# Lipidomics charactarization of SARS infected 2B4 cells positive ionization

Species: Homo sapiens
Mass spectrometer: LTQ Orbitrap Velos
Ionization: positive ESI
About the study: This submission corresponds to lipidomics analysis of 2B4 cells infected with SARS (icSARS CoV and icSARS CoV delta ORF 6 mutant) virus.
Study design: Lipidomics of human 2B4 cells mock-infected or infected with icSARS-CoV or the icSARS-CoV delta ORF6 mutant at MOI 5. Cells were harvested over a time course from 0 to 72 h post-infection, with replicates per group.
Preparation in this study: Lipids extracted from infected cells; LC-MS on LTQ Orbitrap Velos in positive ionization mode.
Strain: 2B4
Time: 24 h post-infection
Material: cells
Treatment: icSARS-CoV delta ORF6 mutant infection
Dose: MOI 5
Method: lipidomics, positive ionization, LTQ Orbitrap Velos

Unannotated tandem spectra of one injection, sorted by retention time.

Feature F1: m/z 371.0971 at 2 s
91.0567[14], 149.0437[3], 266.9971[6], 268.9762[7], 281.0482[3], 285.0074[100], 299.0593[4], 339.0382[2], 355.0666[41]

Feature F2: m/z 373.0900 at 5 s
91.0567[18], 111.0437[3], 123.9372[2], 151.0402[3], 169.0838[5], 187.0952[15], 240.0383[2], 266.1674[2], 268.9946[6], 270.9713[5], 283.2594[5], 285.0074[26], 286.0074[17], 287.0044[100], 301.0569[6], 337.7160[2], 341.0361[4], 357.0645[53]

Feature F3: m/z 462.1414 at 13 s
355.3938[2], 398.9963[3], 409.2196[2], 416.1256[3], 418.2225[3], 419.3564[3], 420.7542[9], 427.1430[2], 443.5435[4], 444.2824[14], 445.1226[100], 453.2364[3]

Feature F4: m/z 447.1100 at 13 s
91.0570[20], 149.0224[26], 149.0435[67], 151.0400[19], 167.0542[20], 187.0956[30], 207.0626[9], 227.0353[8], 241.1035[16], 261.0718[52], 312.0847[8], 326.9820[20], 343.0130[46], 344.9877[9], 360.0273[13], 361.0234[100], 389.1190[16], 405.9385[12]

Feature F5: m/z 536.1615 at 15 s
149.0438[44], 167.0543[14], 184.0722[3], 221.0827[10], 223.0621[9], 225.0418[3], 239.0934[6], 281.0493[63], 299.0597[100], 326.9646[3], 341.0154[8], 344.9739[25], 359.0258[14], 415.0333[34], 520.9146[3]

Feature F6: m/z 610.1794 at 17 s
91.0567[4], 149.0437[12], 167.0542[2], 184.0708[3], 221.0825[28], 225.0410[2], 239.0928[13], 268.9768[3], 281.0493[11], 285.0073[32], 299.0592[17], 344.9731[6], 355.0668[100], 400.9812[9], 415.0337[7], 418.9908[7]

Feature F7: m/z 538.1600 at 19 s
149.0436[77], 151.0407[22], 167.0544[27], 184.0721[39], 281.0490[51], 282.0486[24], 283.0463[53], 299.0594[72], 300.0603[31], 301.0567[100], 344.9739[20], 345.9736[13], 346.9715[39], 361.0243[11], 417.0300[13], 460.9456[11], 521.9130[22], 522.9110[12]

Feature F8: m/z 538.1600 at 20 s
184.0054[2], 281.0152[9], 282.0455[5], 283.0327[10], 433.2024[2], 505.0818[33], 505.7580[2], 519.4786[5], 520.3945[17], 521.1344[100], 521.8281[5], 529.6385[3]

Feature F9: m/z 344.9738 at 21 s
143.0163[3], 189.1283[3], 226.2421[3], 227.1154[3], 233.1746[7], 283.1797[6], 298.2706[3], 301.1635[5], 303.7172[3], 309.0593[4], 313.2508[4], 315.0349[3], 317.0740[3], 326.3385[19], 327.1293[100], 328.2135[9], 329.0261[9], 335.8394[5]

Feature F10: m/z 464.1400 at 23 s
96.9696[23], 123.0544[26], 300.9810[20], 351.2161[25], 401.9320[22], 404.9367[100], 446.0004[29], 446.2135[32]

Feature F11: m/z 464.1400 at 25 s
391.9889[6], 401.1261[5], 402.2171[8], 404.2852[5], 415.2610[12], 419.3153[5], 420.1977[14], 428.3332[12], 429.2600[34], 433.1235[9], 436.2425[11], 442.2532[9], 445.3431[10], 446.2077[100], 447.1278[64], 455.2003[19], 456.1194[8], 460.1432[5]

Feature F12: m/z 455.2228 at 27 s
211.0364[5], 227.1284[5], 267.1210[9], 341.2740[23], 355.2574[5], 393.0070[9], 395.2646[9], 409.3041[6], 411.1495[23], 419.1048[11], 427.1642[8], 433.0251[7], 436.5176[13], 437.2275[100], 438.1581[29], 445.9650[20], 446.7350[35], 448.9728[9]

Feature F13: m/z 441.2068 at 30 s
184.9853[9], 213.1277[4], 253.1364[5], 313.1851[5], 327.2198[5], 341.2506[11], 379.2305[5], 381.1698[6], 395.2108[5], 397.2475[11], 405.2320[13], 406.2495[4], 413.2073[7], 422.3458[15], 423.2242[100], 424.1877[28], 431.9395[24], 432.7983[14]

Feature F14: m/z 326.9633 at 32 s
133.0414[18], 174.9592[5], 177.0184[9], 221.0868[7], 239.1499[6], 251.0379[60], 252.1989[6], 253.1654[9], 267.1526[7], 269.1872[9], 280.1451[6], 281.1609[8], 283.1165[9], 291.1150[8], 308.1763[66], 309.1539[100], 310.1156[11], 318.2543[7]

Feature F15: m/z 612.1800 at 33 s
355.0421[31], 356.0304[23], 357.0699[51], 444.3108[6], 550.2964[6], 552.2880[11], 559.4128[6], 568.2390[13], 576.3444[12], 577.3109[15], 579.1611[8], 593.4089[29], 594.3166[100], 595.2582[47], 600.7641[62], 602.0605[12], 603.1294[35], 603.7930[8]

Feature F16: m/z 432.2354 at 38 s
209.0197[5], 210.8527[5], 318.7062[8], 319.7466[5], 320.8901[46], 321.9396[8], 322.8954[30], 343.0952[5], 343.9961[11], 372.2466[4], 386.2699[5], 388.2094[9], 396.2377[6], 397.1870[6], 413.3214[6], 414.1642[75], 415.2281[100], 422.4769[5]

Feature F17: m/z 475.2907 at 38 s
91.0572[23], 96.9550[21], 116.9083[20], 119.0847[74], 120.0878[36], 132.0788[20], 200.2526[19], 296.1510[18], 307.1051[46], 330.2555[19], 363.1707[100], 386.7331[20], 417.1749[27], 417.4309[18], 419.2321[56], 421.3779[19], 423.8069[21], 457.3275[20]

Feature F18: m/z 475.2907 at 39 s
339.2960[3], 363.1832[9], 377.3963[6], 413.2050[4], 415.2245[9], 416.1756[24], 419.2412[100], 429.3134[4], 431.1721[8], 432.2704[5], 439.2343[9], 447.3843[5], 457.1985[67], 458.1986[23], 459.2440[5], 463.7878[6], 466.1081[13], 466.8542[15]

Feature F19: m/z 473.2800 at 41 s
245.0229[4], 359.3466[5], 375.1901[6], 411.1686[5], 413.1013[12], 413.9302[7], 417.1689[8], 427.4031[10], 429.3064[13], 431.1529[14], 437.2860[15], 443.1713[5], 451.0787[13], 455.1949[100], 456.2335[32], 457.3145[4], 464.0940[27], 464.8576[23]

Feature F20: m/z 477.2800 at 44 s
213.0020[8], 313.0470[6], 341.1447[18], 379.2442[6], 415.2182[6], 417.2790[8], 418.2226[7], 421.1587[12], 431.2474[6], 432.4028[6], 433.1904[18], 441.3109[12], 449.2193[6], 457.9932[6], 459.2323[100], 460.1672[71], 460.9824[17], 468.4012[42]

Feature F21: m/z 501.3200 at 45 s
403.4378[5], 427.2164[7], 439.2569[7], 441.2118[12], 442.4228[6], 455.3855[9], 456.2856[6], 457.2254[18], 458.1737[7], 465.2247[11], 466.2238[9], 473.1295[5], 483.2029[100], 484.1725[48], 485.1499[6], 489.9258[8], 492.2665[34], 493.2877[8]

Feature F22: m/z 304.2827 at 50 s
122.0131[38], 214.1363[7], 215.1594[14], 216.1558[8], 229.9859[5], 244.0530[6], 248.0603[7], 256.2781[30], 257.3164[7], 258.1103[5], 260.2272[10], 261.2205[9], 268.3120[8], 269.1309[6], 286.1353[59], 287.1429[100], 288.0318[8], 304.2784[73]

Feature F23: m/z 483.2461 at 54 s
125.0745[5], 171.0705[8], 199.1113[8], 227.0738[34], 415.1839[54], 421.1895[4], 423.1971[11], 439.1189[9], 441.3031[4], 447.1091[9], 448.1540[7], 455.1198[7], 461.6820[4], 464.0109[5], 465.1335[100], 466.1530[35], 474.0308[15], 474.9756[7]

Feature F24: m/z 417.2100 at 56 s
119.0539[41], 120.1309[27], 121.0827[8], 127.0368[5], 133.0860[5], 296.1427[8], 297.1452[23], 298.1593[5], 353.3309[6], 371.2682[10], 373.1735[15], 381.2755[10], 389.2755[5], 399.1125[100], 400.1559[38], 400.9886[11], 408.1281[5], 408.7993[13]

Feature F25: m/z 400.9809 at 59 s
199.1313[8], 213.1541[6], 255.2576[7], 283.2439[6], 299.1609[8], 300.1463[22], 301.1488[12], 311.2354[6], 329.1375[8], 341.1132[8], 355.1680[11], 365.2647[13], 382.2123[7], 383.1933[100], 384.1891[16], 386.0471[14], 392.0946[10], 392.7742[7]

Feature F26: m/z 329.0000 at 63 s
120.9791[4], 171.0545[5], 175.0132[13], 176.9281[4], 185.1217[4], 187.1781[4], 213.1235[4], 215.0598[11], 229.1098[9], 247.1763[4], 250.9333[36], 252.9423[69], 255.1262[3], 269.1924[3], 293.2049[4], 310.2034[4], 311.1937[100], 311.9599[7]

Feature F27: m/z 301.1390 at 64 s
105.0593[3], 112.8418[3], 126.0053[3], 154.1176[3], 159.1135[4], 170.0018[3], 180.8260[3], 197.2067[3], 235.9551[3], 240.2303[13], 245.0763[4], 287.1878[3], 287.1991[3], 301.1409[100]

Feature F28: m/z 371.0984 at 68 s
91.0567[15], 149.0439[4], 266.9966[6], 268.2609[3], 268.9764[9], 281.0488[4], 285.0074[100], 299.0594[6], 339.0358[3], 355.0668[39]

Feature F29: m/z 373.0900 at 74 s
91.0565[11], 111.0429[12], 155.9836[5], 174.7904[6], 187.0951[17], 236.2676[6], 248.3042[6], 251.9509[6], 283.2610[12], 285.0061[24], 286.0082[20], 287.0038[100], 288.9077[6], 301.0614[8], 308.6885[5], 315.8118[5], 357.0645[56], 360.7387[7]

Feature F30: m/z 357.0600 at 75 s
91.0569[16], 93.0535[4], 108.0438[11], 268.9938[4], 270.9732[5], 285.0076[23], 286.0081[16], 287.0049[100], 341.0349[3], 357.0648[83]
